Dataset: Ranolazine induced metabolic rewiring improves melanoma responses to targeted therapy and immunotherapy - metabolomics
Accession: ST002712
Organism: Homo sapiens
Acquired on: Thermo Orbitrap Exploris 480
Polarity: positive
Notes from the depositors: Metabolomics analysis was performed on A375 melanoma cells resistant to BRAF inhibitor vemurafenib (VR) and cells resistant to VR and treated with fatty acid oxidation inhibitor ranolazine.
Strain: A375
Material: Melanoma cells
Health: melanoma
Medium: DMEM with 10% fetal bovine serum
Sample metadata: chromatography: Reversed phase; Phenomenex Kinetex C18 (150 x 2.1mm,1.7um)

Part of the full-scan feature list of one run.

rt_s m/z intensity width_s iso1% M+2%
159 415.261 5.2e4 7 - -
160 385.293 5.5e5 2 25 -
160 254.248 7.6e4 4 - -
160 97.076 5.6e5 2 - -
160 112.087 4.9e5 2 - -
160 341.266 3.3e5 3 - -
160 336.311 2.9e5 3 22 -
160 99.092 2.7e5 2 - -
160 70.065 2.5e5 1 - -
160 427.246 1.6e5 2 20 -
160 125.090 1.5e5 3 - -
160 114.103 1.5e5 4 - -
160 125.107 1.5e5 3 - -
160 192.124 9.1e4 4 - -
160 180.124 7.5e4 3 - -
160 139.098 5.7e4 2 - -
160 139.123 5.3e4 4 - -
160 441.189 5.0e4 15 - -
160 170.092 4.5e4 4 - -
160 204.124 4.2e4 4 - -
160 131.082 1.3e5 4 - -
160 239.664 1.2e5 10 40 -
160 422.290 5.5e4 2 - -
160 73.076 4.8e4 4 - -
160 210.171 4.2e4 7 - -
160 405.264 3.8e4 1 - -
161 399.740 6.2e4 10 - -
161 389.727 4.5e4 6 - -
161 478.322 3.4e5 12 35 -
161 408.257 1.2e5 13 - -
161 785.086 3.7e4 5 - -
161 772.078 4.7e4 14 - -
162 163.098 6.4e5 2 - -
162 122.071 4.3e5 1 - -
162 98.071 3.0e5 1 - -
162 136.087 2.7e5 1 - -
162 151.098 2.4e5 2 - -
162 161.082 2.3e5 2 - -
162 100.063 1.6e5 1 - -
162 152.082 1.2e5 2 - -
162 175.098 1.1e5 2 - -
162 117.066 9.6e4 1 - -
162 165.077 6.8e4 1 - -
162 270.279 4.4e4 11 - -
162 376.319 3.9e5 2 28 -
162 342.270 5.6e4 5 - -
163 247.637 5.2e4 1 - -
163 427.303 3.7e5 2 21 -
163 184.986 3.6e5 9 - -
163 227.124 1.2e5 2 30 -
163 319.284 1.1e5 3 - -
163 422.348 5.5e4 2 - -
163 387.311 5.1e4 2 - -
163 247.167 2.5e5 21 - -
163 90.008 1.3e5 3 - -
164 297.240 6.9e4 3 - -
164 112.018 4.1e5 9 - -
164 179.093 2.7e5 3 - -
164 161.082 1.8e5 2 - -
164 200.093 8.8e4 5 - -
164 174.090 6.1e4 4 - -
164 204.124 4.0e4 6 - -
164 159.067 3.8e4 2 - -
165 352.321 1.5e5 2 22 -
165 217.105 1.1e5 29 - -
165 374.303 9.1e4 2 - -
165 427.245 6.8e4 2 - -
165 111.522 1.0e5 5 - -
165 614.484 6.3e4 3 - -
165 160.112 5.3e4 8 - -
165 139.123 5.2e4 5 - -
165 771.576 5.9e4 3 - -
165 850.555 4.7e4 17 - -
166 326.378 6.0e4 11 - -
166 269.138 3.7e4 16 - -
166 126.103 8.3e5 4 - -
166 97.076 7.0e5 4 - -
166 112.087 5.4e5 5 - -
166 95.061 4.2e5 5 - -
166 165.113 2.2e5 4 - -
166 167.129 2.2e5 2 - -
166 161.082 1.6e5 2 - -
166 72.081 1.5e5 5 - -
166 152.118 1.4e5 4 - -
166 90.977 1.2e5 16 - -
166 179.129 1.0e5 2 - -
166 150.103 8.7e4 2 - -
166 152.082 7.8e4 2 - -
166 190.109 6.8e4 3 - -
166 248.170 4.4e4 10 - -
166 401.727 3.9e4 1 - -
167 110.071 7.4e5 4 - -
167 163.098 7.4e5 4 10 -
167 101.071 5.3e5 5 - -
167 122.071 4.2e5 3 - -
167 96.068 3.2e5 2 - -
167 98.071 3.1e5 5 - -
167 151.098 2.6e5 2 - -
167 101.035 2.5e5 5 - -
167 100.063 2.4e5 2 - -
167 138.103 2.4e5 2 - -
167 166.097 2.4e5 5 - -
167 84.081 2.3e5 9 - -
167 114.074 2.2e5 4 - -
167 70.065 2.0e5 4 - -
167 136.087 2.0e5 4 - -
167 125.071 2.0e5 6 - -
167 131.082 1.9e5 2 - -
167 149.082 1.8e5 6 - -
167 86.080 1.8e5 2 - -
167 129.066 1.8e5 2 - -
167 176.106 1.7e5 2 - -
167 107.061 1.6e5 3 - -
167 109.076 1.5e5 4 - -
167 82.053 1.5e5 2 - -
167 100.039 1.5e5 2 - -
167 115.087 1.5e5 4 - -
167 202.109 1.5e5 2 - -
167 167.093 1.4e5 4 - -
167 125.107 1.3e5 3 - -
167 76.039 1.3e5 4 - -
167 121.064 1.3e5 2 - -
167 115.050 1.2e5 4 - -
167 177.113 1.2e5 2 - -
167 135.079 1.1e5 4 - -
167 120.056 1.1e5 2 - -
167 103.087 1.1e5 3 - -
167 160.074 1.1e5 6 - -
167 108.068 1.0e5 5 - -
167 137.082 9.9e4 2 - -
167 149.095 9.1e4 3 - -
167 154.097 8.8e4 2 - -
167 142.097 7.2e4 4 - -
167 129.122 7.1e4 6 - -
167 189.113 6.7e4 6 - -
167 195.160 6.4e4 5 - -
167 108.056 6.1e4 5 - -
167 162.090 5.9e4 7 - -
167 94.053 5.8e4 7 - -
167 197.103 5.6e4 7 - -
167 84.056 5.6e4 6 - -
167 84.044 5.3e4 4 - -
167 141.066 5.3e4 5 - -
167 181.108 5.1e4 1 - -
167 558.319 4.6e4 4 - -
167 118.050 4.1e4 3 - -
167 176.093 3.9e4 2 - -
167 177.077 3.9e4 2 - -
167 155.107 3.9e4 20 - -
167 127.123 3.9e4 4 - -
167 526.432 3.2e5 3 - -
167 570.458 1.3e5 3 34 -
167 330.163 4.3e4 5 - -
167 96.056 1.9e5 2 - -
167 138.066 1.1e5 4 - -
167 148.087 1.1e5 2 - -
167 68.049 8.9e4 3 - -
167 111.092 7.2e5 5 - -
167 153.113 4.4e5 2 - -
167 113.107 3.2e5 4 - -
167 155.129 2.3e5 3 - -
167 114.103 1.6e5 6 - -
167 169.145 1.5e5 2 - -
167 194.140 1.1e5 2 - -
167 154.134 9.6e4 4 - -
167 115.123 9.4e4 9 - -
167 166.134 5.7e4 3 - -
167 171.160 5.5e4 3 - -
167 183.160 4.9e4 6 - -
167 127.106 4.7e4 3 - -
167 130.134 4.7e4 4 - -
167 139.098 4.6e4 6 - -
167 73.076 4.0e4 6 - -
167 158.964 3.9e4 12 - -
167 90.055 3.8e4 16 - -
168 482.405 8.1e5 3 27 -
168 487.361 3.5e5 3 29 -
168 850.251 2.4e5 5 75 53
168 704.452 2.3e5 3 - -
168 767.542 1.8e5 12 - -
168 527.435 1.1e5 3 - -
168 740.522 1.0e5 16 - -
168 195.123 9.9e4 6 - -
168 531.387 9.1e4 3 32 -
168 112.112 8.8e4 26 - -
168 856.207 6.0e4 2 74 -
168 141.102 5.6e4 17 - -
168 194.115 5.4e4 8 - -
168 799.544 5.4e4 2 - -
168 86.097 4.7e4 9 - -
168 854.568 4.5e4 20 - -
168 585.902 4.3e4 2 - -
168 234.132 7.2e5 2 22 -
168 647.392 6.7e5 2 37 11
168 642.437 6.4e5 2 42 10
168 331.284 4.6e5 2 20 -
168 254.645 3.3e5 2 30 -
168 377.326 2.9e5 3 24 -
168 69.045 2.4e5 17 - -
168 188.000 2.1e5 2 - -
